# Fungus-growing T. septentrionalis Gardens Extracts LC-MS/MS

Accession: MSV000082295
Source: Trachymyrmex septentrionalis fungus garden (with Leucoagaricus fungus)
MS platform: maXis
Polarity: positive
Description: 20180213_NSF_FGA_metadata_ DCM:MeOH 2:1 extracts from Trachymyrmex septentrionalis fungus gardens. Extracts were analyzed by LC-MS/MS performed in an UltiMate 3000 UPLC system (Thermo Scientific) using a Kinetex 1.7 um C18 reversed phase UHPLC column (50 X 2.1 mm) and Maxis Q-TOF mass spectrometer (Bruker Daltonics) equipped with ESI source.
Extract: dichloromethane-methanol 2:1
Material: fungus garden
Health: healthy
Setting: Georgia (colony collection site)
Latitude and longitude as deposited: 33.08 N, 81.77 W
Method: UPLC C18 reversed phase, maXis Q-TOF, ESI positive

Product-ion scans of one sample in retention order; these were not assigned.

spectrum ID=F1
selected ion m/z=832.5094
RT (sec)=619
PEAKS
(133.9768 11)
(178.9548 9)
(191.1482 7)
(228.1308 11)
(236.0305 12)
(240.0003 11)
(348.3277 8)
(368.9748 7)
(439.2194 7)
(554.2820 11)
(576.2597 10)
(589.0469 7)
(604.3513 7)
(618.4113 11)
(630.4073 7)
(759.4017 8)
(794.9921 8)
(819.3794 10)
(829.1360 10)
(829.6068 7)
(830.6256 7)
(832.5018 100)
//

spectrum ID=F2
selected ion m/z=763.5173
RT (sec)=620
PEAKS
(95.0881 9)
(98.0790 13)
(101.0711 100)
(102.0719 10)
(102.1257 10)
(104.1140 9)
(120.9621 12)
(164.0064 28)
(173.0076 7)
(179.9893 6)
(255.0681 7)
(264.2437 8)
(599.5034 12)
(600.5120 10)
(607.3856 10)
(608.2496 6)
(617.9704 6)
(622.4955 10)
(629.4985 6)
(648.3049 6)
(664.3339 19)
(666.3113 11)
//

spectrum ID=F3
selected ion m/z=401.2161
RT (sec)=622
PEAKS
(139.9861 4)
(147.1141 12)
(191.1479 7)
(230.0635 4)
(232.0651 5)
(246.0875 8)
(247.0944 6)
(264.0970 13)
(279.9597 5)
(291.0844 6)
(307.9698 5)
(325.1534 5)
(326.1398 6)
(339.9817 7)
(344.6553 6)
(344.6989 7)
(352.6793 100)
(353.1813 34)
(353.6789 54)
(354.1717 23)
(359.2006 5)
(399.3032 6)
//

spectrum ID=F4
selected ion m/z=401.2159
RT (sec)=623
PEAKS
(111.1147 9)
(115.9664 9)
(117.9577 9)
(232.0431 8)
(253.0943 7)
(258.0624 7)
(265.1076 8)
(269.0899 7)
(271.1043 9)
(299.1278 9)
(318.9908 8)
(319.9765 10)
(329.0411 9)
(329.9570 7)
(350.9774 9)
(352.6767 100)
(353.1783 40)
(353.2407 8)
(353.6755 31)
(354.1726 17)
(355.1935 11)
(381.3307 10)
//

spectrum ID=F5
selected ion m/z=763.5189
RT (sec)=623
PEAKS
(100.0750 15)
(101.0699 100)
(102.1217 11)
(164.0083 23)
(189.1656 18)
(193.9961 11)
(223.0209 10)
(242.2794 8)
(384.3773 12)
(439.2015 10)
(539.4475 8)
(599.5090 27)
(607.4366 9)
(608.2631 11)
(608.4038 14)
(621.4866 32)
(664.3083 14)
(664.4547 8)
(665.3174 25)
(671.1873 9)
(719.4858 20)
(761.5751 22)
//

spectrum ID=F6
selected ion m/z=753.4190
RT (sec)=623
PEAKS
(495.2642 6)
(501.2894 6)
(552.3445 9)
(559.5155 6)
(607.3725 6)
(647.4266 21)
(649.2852 6)
(663.4592 11)
(666.4015 6)
(674.9749 6)
(685.4345 100)
(686.4352 45)
(687.4331 17)
(688.4478 8)
(691.4142 16)
(691.9225 18)
(692.4193 24)
(692.9037 8)
(693.4254 10)
(721.3774 8)
(722.3791 9)
(723.3796 6)
//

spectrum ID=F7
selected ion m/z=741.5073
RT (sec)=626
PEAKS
(95.0836 6)
(97.0970 6)
(161.0957 6)
(170.0921 7)
(197.0835 4)
(221.1123 5)
(288.8827 6)
(323.2872 7)
(407.2953 4)
(487.0267 5)
(551.3221 5)
(555.3716 4)
(556.8287 6)
(599.4977 23)
(600.5054 9)
(601.5016 7)
(615.3811 8)
(617.4598 5)
(672.9590 7)
(685.4247 6)
(686.3820 7)
(741.5046 100)
//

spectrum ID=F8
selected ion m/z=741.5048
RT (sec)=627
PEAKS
(149.1262 5)
(151.1294 8)
(153.1431 5)
(161.1305 8)
(162.1348 6)
(191.1839 6)
(337.2720 5)
(343.1426 6)
(345.0675 7)
(481.3695 5)
(599.5090 28)
(600.4992 16)
(601.5162 7)
(602.5181 6)
(643.6197 6)
(645.4245 6)
(650.9010 5)
(685.4329 7)
(686.4352 6)
(739.4593 6)
(739.4905 5)
(741.5089 100)
//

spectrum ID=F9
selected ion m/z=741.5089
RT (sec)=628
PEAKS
(109.0929 4)
(113.0988 6)
(138.0938 4)
(153.1133 4)
(169.0896 4)
(170.0941 5)
(221.1662 4)
(235.1730 3)
(245.2286 4)
(263.2361 4)
(315.1255 5)
(461.2231 4)
(463.2731 4)
(516.9677 4)
(569.2065 4)
(587.5826 6)
(599.4985 14)
(671.0511 3)
(680.4494 3)
(696.4575 3)
(700.2664 3)
(741.5036 100)
//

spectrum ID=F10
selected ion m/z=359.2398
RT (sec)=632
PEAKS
(110.0638 19)
(115.9673 8)
(208.9982 8)
(222.9799 5)
(244.1480 11)
(311.9902 9)
(357.1990 9)
(359.2436 100)
//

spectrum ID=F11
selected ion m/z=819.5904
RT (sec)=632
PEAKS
(157.1277 13)
(221.1324 9)
(226.8774 10)
(358.1961 14)
(374.0685 10)
(385.0177 12)
(387.1490 15)
(469.2820 11)
(493.0486 10)
(534.3636 13)
(548.0595 9)
(552.3322 11)
(595.3348 9)
(616.4801 9)
(686.4454 21)
(706.2676 10)
(707.4645 9)
(758.9778 11)
(815.5268 9)
(815.5762 12)
(817.5688 33)
(819.5866 100)
//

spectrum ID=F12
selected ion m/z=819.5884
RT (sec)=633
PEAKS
(133.9548 13)
(207.0901 17)
(226.9509 10)
(335.2182 11)
(525.2067 10)
(549.3268 9)
(569.4008 11)
(577.1325 12)
(579.3348 12)
(586.9874 14)
(595.0717 9)
(615.4822 8)
(655.9662 8)
(685.4374 15)
(706.3724 9)
(706.4575 13)
(707.4381 17)
(707.4841 13)
(708.5082 9)
(817.4832 9)
(817.5917 66)
(819.5845 100)
//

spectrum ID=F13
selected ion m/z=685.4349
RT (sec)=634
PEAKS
(167.9892 2)
(178.9967 4)
(190.0530 2)
(233.0625 2)
(264.2733 2)
(273.1629 4)
(282.2805 3)
(401.0020 3)
(409.9112 4)
(444.9940 2)
(553.3120 3)
(592.2909 2)
(612.4097 4)
(615.4960 37)
(615.6967 3)
(616.4940 13)
(617.4982 4)
(623.9716 3)
(664.3932 3)
(671.2521 3)
(677.5753 3)
(685.4395 100)
//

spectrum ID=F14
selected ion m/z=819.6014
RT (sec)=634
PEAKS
(117.9597 32)
(158.9574 43)
(161.1858 28)
(269.9601 38)
(289.1456 27)
(319.0145 30)
(321.1373 43)
(343.0667 32)
(439.1136 32)
(502.2502 28)
(559.5087 38)
(633.3908 28)
(641.0383 37)
(687.4844 29)
(705.4641 32)
(707.4476 37)
(707.4948 36)
(709.4757 34)
(764.3800 29)
(772.0029 27)
(815.5129 43)
(817.5894 100)
//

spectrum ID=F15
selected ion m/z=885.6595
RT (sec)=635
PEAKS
(115.9604 22)
(220.9280 20)
(283.0223 25)
(317.1241 22)
(401.3077 14)
(509.7974 26)
(546.3519 14)
(575.5080 15)
(583.3249 19)
(601.5222 26)
(616.5123 17)
(681.2612 16)
(719.4349 16)
(778.5670 15)
(799.9324 14)
(807.9987 21)
(813.2424 22)
(814.5488 26)
(817.5810 21)
(820.0206 20)
(825.0356 20)
(885.6497 100)
//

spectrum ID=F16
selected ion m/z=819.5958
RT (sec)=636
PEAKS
(166.9853 9)
(223.0828 6)
(285.0646 7)
(339.1844 8)
(368.9867 6)
(417.0032 7)
(420.2861 7)
(480.9275 6)
(525.0137 5)
(595.3324 5)
(596.3049 9)
(614.9682 9)
(641.5064 16)
(681.2787 8)
(685.3914 6)
(707.4848 7)
(756.4212 9)
(786.5834 6)
(817.1355 7)
(817.5927 16)
(817.7245 9)
(819.6016 100)
//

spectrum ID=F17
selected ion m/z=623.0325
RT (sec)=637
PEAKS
(206.9731 10)
(246.9270 6)
(269.9877 6)
(333.9491 10)
(352.9449 6)
(393.9737 16)
(395.9580 7)
(413.9767 18)
(414.0944 6)
(455.9917 21)
(457.9826 9)
(476.0077 12)
(477.9977 27)
(478.9972 6)
(540.0123 68)
(541.0002 7)
(541.0272 8)
(558.0136 41)
(559.0174 8)
(583.9512 8)
(621.3998 9)
(623.0331 100)
//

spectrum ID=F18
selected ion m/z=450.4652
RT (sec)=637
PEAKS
(102.0890 18)
(115.9616 16)
(181.0450 15)
(213.0076 8)
(227.1093 15)
(331.0541 9)
(338.0244 13)
(368.3887 100)
(369.3893 69)
(371.4071 10)
(450.4623 78)
//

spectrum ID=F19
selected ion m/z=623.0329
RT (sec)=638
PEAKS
(147.1171 8)
(228.0057 9)
(265.9256 8)
(289.9434 8)
(290.0069 8)
(331.9552 23)
(353.9551 11)
(371.9646 10)
(393.9687 34)
(394.9735 11)
(396.9469 8)
(415.9727 16)
(455.9889 15)
(475.9947 40)
(477.9879 30)
(479.0008 13)
(493.9849 9)
(540.0037 89)
(541.0092 17)
(558.0184 44)
(620.3623 13)
(623.0259 100)
//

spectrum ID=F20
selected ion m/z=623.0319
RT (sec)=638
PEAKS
(288.9316 8)
(309.9702 8)
(329.0670 7)
(329.9583 7)
(331.9570 12)
(336.9447 8)
(354.9420 7)
(373.9563 12)
(376.9673 7)
(393.9845 17)
(413.9755 31)
(415.9731 13)
(435.9853 8)
(455.9857 12)
(456.9850 7)
(476.0085 11)
(477.9912 26)
(540.0079 100)
(541.0001 8)
(558.0140 41)
(559.7425 8)
(623.0347 63)
//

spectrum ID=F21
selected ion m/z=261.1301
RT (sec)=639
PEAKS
(101.0499 43)
(117.9625 100)
(123.0396 56)
(123.1137 80)
(151.1150 41)
(176.1065 58)
(180.0947 100)
(217.0946 40)
(222.1555 52)
(230.8731 69)
(245.1613 67)
//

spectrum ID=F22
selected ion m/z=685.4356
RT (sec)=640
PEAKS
(139.0736 12)
(157.1248 11)
(216.9930 11)
(232.9706 17)
(296.9270 9)
(393.2025 11)
(438.2896 10)
(483.2272 9)
(492.8964 12)
(494.0029 9)
(497.1638 15)
(523.0297 9)
(525.0131 8)
(555.9597 14)
(615.5011 75)
(615.5995 8)
(616.4926 29)
(616.5527 10)
(617.5385 23)
(641.4590 13)
(667.5430 9)
(685.4431 100)
//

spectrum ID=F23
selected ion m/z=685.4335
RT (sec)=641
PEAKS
(133.9736 7)
(205.0381 7)
(263.0107 10)
(303.2337 10)
(335.2575 10)
(368.9838 5)
(383.1531 6)
(389.4131 12)
(390.2448 6)
(442.2551 8)
(450.3353 7)
(511.1340 6)
(546.8655 7)
(561.0327 7)
(615.4893 53)
(616.1172 4)
(616.4920 16)
(681.4262 10)
(682.2418 7)
(683.3066 8)
(683.3900 5)
(685.4319 100)
//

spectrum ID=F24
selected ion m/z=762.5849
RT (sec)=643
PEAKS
(101.0687 6)
(120.9695 7)
(175.1480 6)
(184.0750 6)
(193.2001 6)
(267.2691 6)
(306.1254 8)
(426.1725 6)
(448.3379 7)
(457.2304 14)
(491.0132 6)
(493.3373 7)
(494.3466 15)
(538.3386 10)
(599.4939 8)
(604.4628 7)
(606.4713 29)
(621.4818 14)
(650.4603 15)
(651.4698 15)
(720.4751 6)
(762.5840 100)
//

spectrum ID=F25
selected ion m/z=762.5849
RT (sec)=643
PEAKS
(101.0688 9)
(120.9713 10)
(122.1051 8)
(128.0315 12)
(131.0826 7)
(164.0076 18)
(306.1283 7)
(318.2086 9)
(352.1403 7)
(362.1855 11)
(418.2544 12)
(494.3435 10)
(520.3417 8)
(538.3316 11)
(599.5030 7)
(606.4670 7)
(621.4850 13)
(622.4844 17)
(650.4592 30)
(652.4699 8)
(694.5214 7)
(762.5809 100)
//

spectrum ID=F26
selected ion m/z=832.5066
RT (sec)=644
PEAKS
(167.0550 36)
(221.0811 35)
(225.0386 15)
(239.0933 19)
(281.0493 51)
(282.0552 15)
(283.0452 20)
(284.9760 17)
(299.0666 32)
(355.0699 100)
(356.0674 40)
(357.0743 21)
(416.0078 17)
(416.0592 17)
(418.9889 23)
(429.0845 29)
(475.0012 17)
(504.1081 21)
(589.3392 16)
(632.9954 18)
(764.5378 18)
(832.5011 42)
//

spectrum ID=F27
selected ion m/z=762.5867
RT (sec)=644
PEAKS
(101.0692 15)
(146.0011 16)
(164.0092 22)
(184.0721 12)
(221.1871 12)
(240.1529 17)
(280.1474 12)
(364.2242 16)
(374.2550 15)
(380.2148 17)
(439.2179 12)
(494.3479 12)
(530.3834 15)
(538.3483 14)
(600.5151 14)
(606.4728 15)
(621.4758 17)
(650.4667 58)
(651.4582 31)
(719.4647 14)
(758.5410 13)
(762.5839 100)
//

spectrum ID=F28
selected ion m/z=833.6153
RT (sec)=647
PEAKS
(149.0419 11)
(176.0832 7)
(225.0412 10)
(239.0973 32)
(267.0902 29)
(281.0525 31)
(282.0541 12)
(285.1014 21)
(286.0945 8)
(306.0924 8)
(341.0170 8)
(355.0714 56)
(356.0714 15)
(357.0604 10)
(415.0443 16)
(476.1431 9)
(478.9772 8)
(590.3875 8)
(722.4713 9)
(774.5894 8)
(831.5974 20)
(833.6039 100)
//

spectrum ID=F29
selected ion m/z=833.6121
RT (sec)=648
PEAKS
(167.0501 24)
(221.0806 29)
(223.0824 13)
(236.0281 14)
(239.0949 17)
(244.0595 13)
(267.0868 19)
(282.0504 15)
(285.0114 15)
(285.0960 16)
(295.1023 9)
(299.0596 25)
(300.0503 9)
(355.0675 32)
(357.0725 10)
(359.0297 13)
(361.0276 12)
(415.2097 10)
(429.0861 9)
(721.4795 10)
(831.6096 24)
(833.6019 100)
//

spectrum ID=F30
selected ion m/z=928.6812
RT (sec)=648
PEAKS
(204.9863 51)
(239.2375 75)
(323.1184 49)
(331.1799 45)
(335.0217 54)
(380.1854 46)
(503.3253 70)
(567.2324 74)
(584.3259 39)
(594.1997 36)
(597.4893 43)
(654.4281 76)
(691.2981 43)
(706.1435 87)
(731.4402 54)
(740.6929 36)
(816.6571 47)
(848.0556 35)
(867.6747 36)
(868.6711 40)
(886.0094 41)
(926.6462 100)
//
